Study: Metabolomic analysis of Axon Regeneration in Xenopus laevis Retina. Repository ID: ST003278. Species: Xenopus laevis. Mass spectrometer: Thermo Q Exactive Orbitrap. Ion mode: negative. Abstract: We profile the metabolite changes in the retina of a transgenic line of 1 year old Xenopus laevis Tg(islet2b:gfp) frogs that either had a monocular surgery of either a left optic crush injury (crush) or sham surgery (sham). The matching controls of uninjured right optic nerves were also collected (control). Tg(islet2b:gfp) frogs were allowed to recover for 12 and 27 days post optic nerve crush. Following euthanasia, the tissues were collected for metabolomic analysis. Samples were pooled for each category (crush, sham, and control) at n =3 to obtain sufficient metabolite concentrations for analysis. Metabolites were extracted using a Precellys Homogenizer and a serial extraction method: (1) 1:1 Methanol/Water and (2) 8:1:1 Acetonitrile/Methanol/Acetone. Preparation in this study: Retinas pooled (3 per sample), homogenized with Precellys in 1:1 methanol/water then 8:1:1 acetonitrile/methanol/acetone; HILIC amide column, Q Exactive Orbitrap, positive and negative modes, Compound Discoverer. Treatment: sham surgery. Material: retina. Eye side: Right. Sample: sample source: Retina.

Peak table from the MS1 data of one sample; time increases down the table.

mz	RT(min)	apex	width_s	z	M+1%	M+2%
241.9736	6.08	3.1e4	3	-	-	-
189.9205	6.08	1.3e4	3	-	-	-
100.9247	6.08	1.1e4	3	-	-	-
155.9507	6.08	9.5e3	3	-	-	-
229.9523	6.08	9.0e3	3	-	-	-
171.9462	6.08	7.7e3	3	-	-	-
173.9255	6.08	7.5e3	3	-	-	-
179.0555	6.10	2.7e4	3	-	-	-
134.8640	6.12	3.1e5	3	-	-	-
180.9724	6.12	8.0e4	4	-	-	-
102.9556	6.12	5.5e4	4	-	-	-
82.9707	6.12	4.5e4	6	-	-	-
129.9748	6.12	2.0e4	4	-	-	-
104.9527	6.12	1.8e4	4	-	-	-
204.9437	6.12	1.6e4	8	-	-	-
135.9700	6.12	9.8e3	5	-	-	-
171.8704	6.12	5.9e3	10	-	-	-
162.8383	6.14	2.8e5	4	-	-	-
136.8621	6.14	1.6e5	5	-	-	-
170.8701	6.14	9.0e4	7	-	-	-
123.9010	6.14	8.8e4	4	-	-	-
235.0835	6.14	7.6e4	5	-	-	-
190.9279	6.14	7.2e4	6	-	-	-
136.8610	6.14	5.6e4	5	-	-	-
180.8990	6.14	4.4e4	7	-	-	-
155.8733	6.14	3.7e4	5	-	-	-
125.8992	6.14	3.3e4	7	-	-	-
125.8981	6.14	2.3e4	7	-	-	-
258.9160	6.14	1.6e4	9	-	-	-
107.9927	6.14	1.5e4	7	-	-	-
165.0004	6.14	6.3e3	5	-	-	-
160.8413	6.15	2.9e5	4	-	-	-
134.8642	6.15	2.6e5	5	-	-	-
187.8604	6.15	7.1e4	4	-	-	-
189.8575	6.15	5.0e4	4	-	-	-
221.8003	6.15	4.6e4	4	-	-	-
223.7985	6.15	4.4e4	4	-	-	-
225.7955	6.15	3.0e4	4	-	-	-
166.8324	6.15	9.3e3	4	-	-	-
191.8546	6.17	8.4e3	6	-	-	-
112.9844	6.24	2.5e5	9	-	-	-
160.8412	6.26	1.5e5	8	1	7	-
134.8650	6.26	1.5e5	3	-	-	-
235.0835	6.29	1.6e5	5	1	9	-
170.8701	6.29	1.1e5	5	-	-	-
187.8604	6.29	9.3e4	5	-	-	-
172.8671	6.29	6.5e4	4	-	-	-
221.8002	6.29	6.2e4	6	-	-	-
123.9010	6.29	6.0e4	4	-	-	-
189.8575	6.29	5.7e4	5	-	-	-
223.7984	6.29	5.1e4	5	1	11	-
158.8459	6.29	2.9e4	4	-	-	-
125.8992	6.29	2.5e4	6	-	-	-
125.8981	6.29	1.7e4	5	-	-	-
197.8893	6.29	1.5e4	4	-	-	-
128.9585	6.29	1.3e4	4	-	-	-
178.9766	6.29	1.3e4	8	-	-	-
166.8324	6.29	1.3e4	4	-	-	-
184.8859	6.29	1.3e4	5	-	-	-
128.8770	6.29	1.2e4	5	-	-	-
212.9788	6.29	1.1e4	16	-	-	-
336.0780	6.29	1.1e4	12	1	16	-
165.0004	6.29	1.0e4	8	-	-	-
174.8642	6.29	1.0e4	7	-	-	-
176.8166	6.29	8.1e3	7	-	-	-
227.7934	6.29	6.8e3	7	-	-	-
277.1307	6.29	6.8e3	5	-	-	-
185.8651	6.29	6.7e3	4	-	-	-
168.8747	6.29	5.6e3	4	-	-	-
136.8610	6.31	9.6e4	6	-	-	-
138.8591	6.31	6.4e4	6	-	-	-
180.8990	6.31	3.8e4	6	-	-	-
157.8716	6.31	2.8e4	6	-	-	-
146.9650	6.31	2.1e4	4	-	-	-
182.8961	6.31	1.2e4	6	-	-	-
178.8148	6.31	9.7e3	5	-	-	-
244.9854	6.31	9.5e3	10	-	-	-
194.9881	6.31	6.0e3	9	-	-	-
68.9944	6.31	5.7e3	9	-	-	-
173.0906	6.33	9.0e4	13	-	-	-
286.0811	6.33	8.3e4	7	1	12	-
155.8733	6.33	7.9e4	8	-	-	-
190.9279	6.33	7.8e4	5	-	-	-
80.9736	6.33	7.2e4	19	-	-	-
218.0932	6.33	6.0e4	8	-	-	-
124.0063	6.33	5.1e4	9	-	-	-
215.0325	6.33	4.7e4	10	1	5	32
225.0614	6.33	4.2e4	9	1	9	-
129.9748	6.33	2.8e4	4	-	-	-
82.9529	6.33	2.7e4	4	-	-	-
89.0231	6.33	2.5e4	3	-	-	-
158.9902	6.33	2.0e4	10	-	-	-
189.9310	6.33	1.9e4	5	-	-	-
258.9160	6.33	1.9e4	5	-	-	-
157.8703	6.33	1.9e4	6	-	-	-
214.1346	6.33	1.7e4	12	-	-	-
221.0526	6.33	1.3e4	6	-	-	-
146.9377	6.33	1.2e4	6	-	-	-
135.9700	6.33	1.2e4	5	-	-	-
196.9465	6.33	1.0e4	4	-	-	-
148.0065	6.33	1.0e4	6	-	-	-
293.0493	6.33	9.7e3	10	-	-	-
242.0517	6.33	8.9e3	6	-	-	-
104.9527	6.33	8.9e3	7	-	-	-
84.9499	6.33	8.4e3	13	-	-	-
119.9459	6.33	8.1e3	5	-	-	-
179.9021	6.33	8.0e3	7	-	-	-
248.8871	6.33	7.6e3	7	-	-	-
326.9036	6.33	7.6e3	8	-	-	-
174.0012	6.33	7.0e3	4	-	-	-
244.0957	6.33	6.4e3	12	-	-	-
305.9634	6.33	6.3e3	5	-	-	-
206.0124	6.33	5.8e3	12	-	-	-
179.0554	6.35	1.3e4	4	-	-	-
231.0816	6.35	1.2e4	9	-	-	-
130.0611	6.35	7.1e3	4	-	-	-
134.8650	6.36	1.5e5	6	-	-	-
208.0643	6.43	2.6e5	15	1	9	29
180.9724	6.43	7.9e4	3	1	4	-
89.0231	6.43	4.1e4	6	-	-	-
248.9605	6.43	4.0e4	3	-	-	-
102.9556	6.43	2.5e4	4	-	-	-
157.0110	6.43	2.4e4	8	-	-	-
256.0496	6.43	2.4e4	13	1	11	29
82.9529	6.43	2.2e4	9	-	-	-
269.0881	6.43	1.9e4	9	1	12	-
186.1031	6.43	1.9e4	10	1	12	-
262.1199	6.43	1.7e4	8	-	-	-
381.1603	6.43	1.5e4	15	1	19	-
316.9481	6.43	1.4e4	3	-	-	-
200.1189	6.43	1.4e4	12	1	18	-
135.9700	6.43	1.0e4	5	-	-	-
254.7627	6.43	1.0e4	9	-	-	-
135.0289	6.43	8.9e3	9	-	-	-
250.1117	6.43	8.5e3	16	1	17	35
221.0120	6.43	8.1e3	8	-	-	-
384.9356	6.43	8.1e3	4	-	-	-
138.8591	6.43	8.0e3	4	-	-	-
198.0491	6.43	7.5e3	3	-	-	-
219.0966	6.43	6.9e3	13	-	-	-
191.9943	6.43	6.7e3	4	-	-	-
254.1246	6.43	6.5e3	10	-	-	-
150.9407	6.43	6.4e3	4	-	-	-
208.9342	6.43	6.4e3	6	-	-	-
187.0413	6.43	6.0e3	10	-	-	-
222.0801	6.43	5.8e3	15	-	-	-
128.9585	6.45	3.0e4	3	-	-	-
170.9435	6.45	1.9e4	3	-	-	-
116.9274	6.45	1.7e4	4	-	-	-
238.9316	6.45	1.4e4	3	-	-	-
218.9631	6.45	1.3e4	12	-	-	-
196.9465	6.45	9.6e3	3	-	-	-
127.0002	6.45	9.1e3	3	-	-	-
264.9346	6.45	8.4e3	4	-	-	-
306.9194	6.45	6.7e3	8	-	-	-
172.9406	6.45	6.3e3	3	-	-	-
236.0958	6.45	5.8e3	16	-	-	-
243.9680	6.52	1.1e5	7	1	6	-
180.9724	6.52	5.4e4	4	-	-	-
248.9605	6.52	2.8e4	4	-	-	-
128.9585	6.52	1.7e4	4	-	-	-
170.9435	6.52	1.4e4	4	-	-	-
244.9681	6.52	1.3e4	7	-	-	-
238.9316	6.52	1.2e4	4	-	-	-
316.9481	6.52	1.0e4	6	-	-	-
144.9225	6.52	9.3e3	8	-	-	-
132.8668	6.57	1.3e5	6	-	-	-
136.8621	6.57	3.5e4	6	-	-	-
160.8412	6.57	1.3e4	4	-	-	-
136.8609	6.57	1.3e4	5	-	-	-
155.8733	6.57	1.3e4	6	-	-	-
162.8383	6.57	1.2e4	4	-	-	-
190.9279	6.57	8.6e3	4	-	-	-
180.9724	6.66	5.4e4	4	-	-	-
162.8383	6.66	3.2e4	4	-	-	-
102.9556	6.66	3.1e4	4	-	-	-
82.9706	6.66	2.5e4	4	-	-	-
248.9605	6.66	2.3e4	4	-	-	-
190.9279	6.66	1.8e4	6	-	-	-
92.0058	6.66	1.5e4	5	-	-	-
170.9435	6.66	1.4e4	8	-	-	-
170.8701	6.66	9.3e3	7	-	-	-
113.9878	6.66	7.3e3	8	-	-	-
93.0067	6.66	6.6e3	7	-	-	-
92.9268	6.66	6.0e3	6	-	-	-
172.0873	6.73	4.9e4	8	-	-	-
180.9724	6.73	4.8e4	3	-	-	-
248.9605	6.73	2.6e4	4	-	-	-
238.9316	6.73	1.2e4	7	-	-	-
116.9274	6.73	1.0e4	4	-	-	-
316.9480	6.73	9.2e3	4	-	-	-
124.0063	6.73	6.7e3	4	-	-	-
180.9723	6.80	2.7e4	3	-	-	-
82.9706	6.80	1.4e4	4	-	-	-
128.9585	6.80	7.4e3	4	-	-	-
112.9845	6.87	2.1e5	4	-	-	-
180.9724	6.87	4.6e4	4	-	-	-
160.8412	6.87	2.3e4	5	-	-	-
162.8383	6.87	2.0e4	7	-	-	-
82.9707	6.87	1.6e4	4	-	-	-
132.8668	6.87	1.1e4	4	-	-	-
170.9435	6.87	1.0e4	4	-	-	-
89.0232	6.87	9.8e3	8	-	-	-
92.0058	6.87	9.4e3	10	-	-	-
238.9316	6.87	8.9e3	4	-	-	-
82.9529	6.87	6.8e3	5	-	-	-
80.9736	6.96	6.6e4	4	-	-	-
180.9724	6.96	5.5e4	3	1	4	-
172.0873	6.96	5.1e4	5	-	-	-
162.8383	6.96	3.2e4	4	-	-	-
160.8412	6.96	3.1e4	4	-	-	-
82.9706	6.96	2.3e4	4	-	-	-
92.0058	6.96	1.5e4	3	-	-	-
89.0232	6.96	1.4e4	3	-	-	-
238.9315	6.96	1.3e4	4	-	-	-
82.9528	6.96	1.1e4	3	-	-	-
134.8639	6.96	1.1e4	7	-	-	-
190.9279	6.96	1.0e4	4	-	-	-
210.0613	6.96	8.3e3	5	-	-	-
113.9878	6.96	7.9e3	4	-	-	-
129.9748	6.96	7.7e3	4	-	-	-
215.0324	6.96	7.1e3	8	-	-	-
174.9554	6.96	6.1e3	4	-	-	-
162.8383	7.03	2.6e4	3	1	3	-
132.8668	7.03	1.7e4	4	-	-	-
170.9435	7.03	1.4e4	4	-	-	-
116.9274	7.03	1.0e4	8	-	-	-
208.9342	7.03	9.5e3	4	-	-	-
80.9736	7.04	4.6e4	4	-	-	-
82.9706	7.04	1.9e4	4	-	-	-
82.9528	7.04	9.7e3	4	-	-	-
104.9527	7.04	8.5e3	3	-	-	-
112.9844	7.10	3.0e5	4	-	-	-
172.0873	7.10	6.4e4	4	1	12	-
180.9724	7.10	6.0e4	3	-	-	-
160.8412	7.10	3.7e4	8	1	4	-
208.0643	7.10	3.0e4	5	1	10	-
248.9604	7.10	2.9e4	3	1	5	-
128.9584	7.10	1.5e4	3	-	-	-
316.9480	7.10	1.3e4	4	-	-	-
238.9315	7.10	1.2e4	3	-	-	-
134.8638	7.10	1.0e4	4	-	-	-
164.8353	7.10	9.9e3	8	-	-	-
116.9274	7.10	8.7e3	3	-	-	-
129.9747	7.10	7.4e3	3	-	-	-
384.9357	7.10	6.6e3	8	-	-	-
174.9554	7.10	6.2e3	3	-	-	-
264.9346	7.10	5.8e3	9	-	-	-
112.9845	7.11	3.0e5	15	-	-	-
80.9736	7.11	5.3e4	7	-	-	-
105.0181	7.11	1.1e4	5	-	-	-
89.0231	7.11	9.9e3	5	-	-	-
190.9279	7.11	6.9e3	5	-	-	-
92.9268	7.11	6.5e3	7	-	-	-
218.0932	7.11	5.8e3	9	-	-	-
162.8383	7.22	1.5e4	5	-	-	-
164.8353	7.24	3.0e4	4	-	-	-
170.8701	7.24	2.9e4	6	-	-	-
180.8990	7.24	2.0e4	5	-	-	-
172.8672	7.24	1.8e4	3	-	-	-
258.9160	7.24	1.5e4	4	-	-	-
134.8639	7.24	9.5e3	4	-	-	-
248.8871	7.24	7.8e3	4	-	-	-
182.8961	7.24	7.8e3	3	-	-	-
92.0058	7.24	6.9e3	6	-	-	-
235.0835	7.24	6.7e3	5	-	-	-
124.0063	7.24	6.3e3	4	-	-	-
326.9036	7.24	5.8e3	3	-	-	-
190.9279	7.29	2.9e4	3	-	-	-
107.9927	7.29	5.8e3	6	-	-	-
80.9735	7.41	8.3e3	6	-	-	-
91.0024	7.43	2.4e5	6	-	-	-
112.9845	7.43	1.5e5	4	-	-	-
164.8353	7.43	3.8e4	4	-	-	-
170.8701	7.43	2.2e4	4	-	-	-
180.9724	7.43	2.1e4	5	-	-	-
128.9585	7.43	1.6e4	3	-	-	-
134.8639	7.43	1.4e4	3	-	-	-
172.8671	7.43	1.3e4	6	-	-	-
258.9160	7.43	1.3e4	4	-	-	-
129.9748	7.43	1.2e4	3	-	-	-
102.9556	7.43	1.2e4	6	-	-	-
146.9650	7.43	9.8e3	4	-	-	-
189.9310	7.43	9.4e3	4	-	-	-
158.8459	7.43	8.1e3	3	-	-	-
235.0835	7.43	6.5e3	4	-	-	-
248.8871	7.43	5.8e3	4	-	-	-
82.9706	7.43	5.7e3	4	-	-	-
172.0873	7.44	1.9e4	6	-	-	-
134.8636	7.53	8.6e3	4	-	-	-
112.9845	7.55	1.8e5	5	1	5	1
80.9736	7.55	3.8e4	4	-	-	-
190.9279	7.55	2.8e4	7	-	-	-
170.8701	7.55	2.1e4	8	-	-	-
92.0058	7.55	9.8e3	4	-	-	-
187.8604	7.55	7.0e3	7	-	-	-
160.8412	7.57	1.3e5	7	-	-	-
162.8383	7.57	1.2e5	6	-	-	-
164.8353	7.57	4.2e4	7	-	-	-
258.9160	7.57	1.1e4	13	-	-	-
180.9724	7.58	6.8e4	7	1	3	-
172.0873	7.58	6.7e4	6	1	10	-
132.8668	7.58	4.3e4	7	-	-	-
248.9605	7.58	3.3e4	6	1	4	-
134.8639	7.58	3.1e4	5	-	-	-
208.0643	7.58	2.3e4	8	1	11	39
128.9585	7.58	2.0e4	7	-	-	-
170.9435	7.58	1.9e4	6	-	-	-
134.8650	7.58	1.9e4	5	-	-	-
316.9480	7.58	1.6e4	6	-	-	-
136.8621	7.58	1.3e4	6	-	-	-
174.9554	7.58	1.3e4	6	-	-	-
238.9316	7.58	1.3e4	5	-	-	-
129.9747	7.58	1.3e4	6	-	-	-
172.8672	7.58	1.2e4	12	-	-	-
189.9310	7.58	1.2e4	8	-	-	-
104.9527	7.58	7.8e3	8	-	-	-
116.9274	7.58	7.5e3	5	-	-	-
119.9459	7.58	7.0e3	10	-	-	-
158.8459	7.58	6.9e3	12	-	-	-
208.9342	7.58	6.8e3	5	-	-	-
384.9357	7.58	6.5e3	6	-	-	-
127.0002	7.58	6.5e3	5	-	-	-
242.9435	7.58	6.1e3	6	-	-	-
264.9346	7.58	6.1e3	5	-	-	-
306.9194	7.58	6.0e3	5	-	-	-
137.0082	7.62	7.3e3	9	-	-	-
160.8412	7.69	6.4e4	3	-	-	-
180.9724	7.69	4.3e4	4	-	-	-
132.8668	7.69	2.4e4	3	-	-	-
164.8353	7.69	1.8e4	3	-	-	-
134.8639	7.69	1.6e4	3	-	-	-
190.9279	7.69	1.3e4	3	-	-	-
170.8701	7.69	1.2e4	4	-	-	-
170.9435	7.69	9.9e3	4	-	-	-
134.8650	7.69	9.7e3	3	-	-	-
238.9316	7.69	7.8e3	3	-	-	-
102.9556	7.71	2.0e4	3	-	-	-
82.9706	7.71	1.7e4	3	-	-	-
91.0024	7.81	1.9e5	4	-	-	-
112.9845	7.81	1.1e5	4	-	-	-
162.8383	7.81	3.4e4	4	-	-	-
180.9724	7.81	2.0e4	4	-	-	-
134.8639	7.81	1.0e4	4	-	-	-
112.9845	7.88	1.5e5	5	-	-	-
160.8412	7.88	8.1e4	4	-	-	-
80.9736	7.88	3.8e4	4	-	-	-
180.9724	7.88	2.6e4	4	-	-	-
164.8354	7.88	2.4e4	4	-	-	-
170.8701	7.88	9.7e3	4	-	-	-
92.0058	7.88	9.0e3	5	-	-	-
128.9585	7.88	8.6e3	7	-	-	-
160.8413	7.95	1.7e5	4	-	-	-
162.8383	7.95	1.6e5	4	-	-	-
91.0024	7.95	1.4e5	6	-	-	-
164.8354	7.95	5.0e4	4	-	-	-
172.0873	7.95	5.0e4	4	-	-	-
132.8668	7.95	3.7e4	4	-	-	-
180.9724	7.95	3.5e4	4	-	-	-
248.9605	7.95	2.0e4	4	-	-	-
208.0643	7.95	1.9e4	4	-	-	-
170.8701	7.95	1.3e4	4	-	-	-
190.9279	7.95	1.2e4	4	-	-	-
136.8621	7.95	1.1e4	4	-	-	-
170.9435	7.95	1.0e4	5	-	-	-
174.9554	7.95	9.3e3	4	-	-	-
172.8672	7.95	8.7e3	13	-	-	-
316.9481	7.95	7.5e3	4	-	-	-
180.8991	7.95	7.2e3	4	-	-	-
238.9316	7.95	6.3e3	5	-	-	-
80.9736	7.99	1.7e4	5	-	-	-
162.8383	8.02	4.7e4	5	1	12	-
164.8354	8.04	7.3e4	4	-	-	-
172.0873	8.04	5.3e4	3	1	11	-
180.9724	8.04	2.8e4	4	-	-	-
134.8639	8.04	2.6e4	4	-	-	-
208.0643	8.04	2.5e4	4	1	11	23
134.8651	8.04	1.9e4	5	-	-	-
158.8459	8.04	1.6e4	10	-	-	-
170.8701	8.04	1.6e4	5	-	-	-
248.9606	8.04	1.4e4	4	-	-	-
136.8621	8.04	1.1e4	4	-	-	-
190.9279	8.04	1.0e4	4	-	-	-
174.9554	8.04	1.0e4	5	-	-	-
172.8672	8.04	8.3e3	8	-	-	-
161.8416	8.04	8.2e3	7	-	-	-
170.9435	8.04	8.1e3	10	-	-	-
128.9585	8.04	7.9e3	4	-	-	-
102.9555	8.04	7.3e3	6	-	-	-
238.9316	8.04	7.3e3	4	-	-	-
166.8324	8.04	6.5e3	13	-	-	-
235.0836	8.04	6.3e3	6	-	-	-
170.8325	8.04	6.1e3	7	-	-	-
168.8355	8.04	5.7e3	5	-	-	-
82.9707	8.06	1.9e4	4	-	-	-
92.0058	8.06	1.3e4	7	-	-	-
82.9529	8.06	9.0e3	8	-	-	-
104.9527	8.06	6.7e3	8	-	-	-
96.9589	8.06	6.6e3	4	-	-	-
80.9736	8.11	4.4e4	4	-	-	-
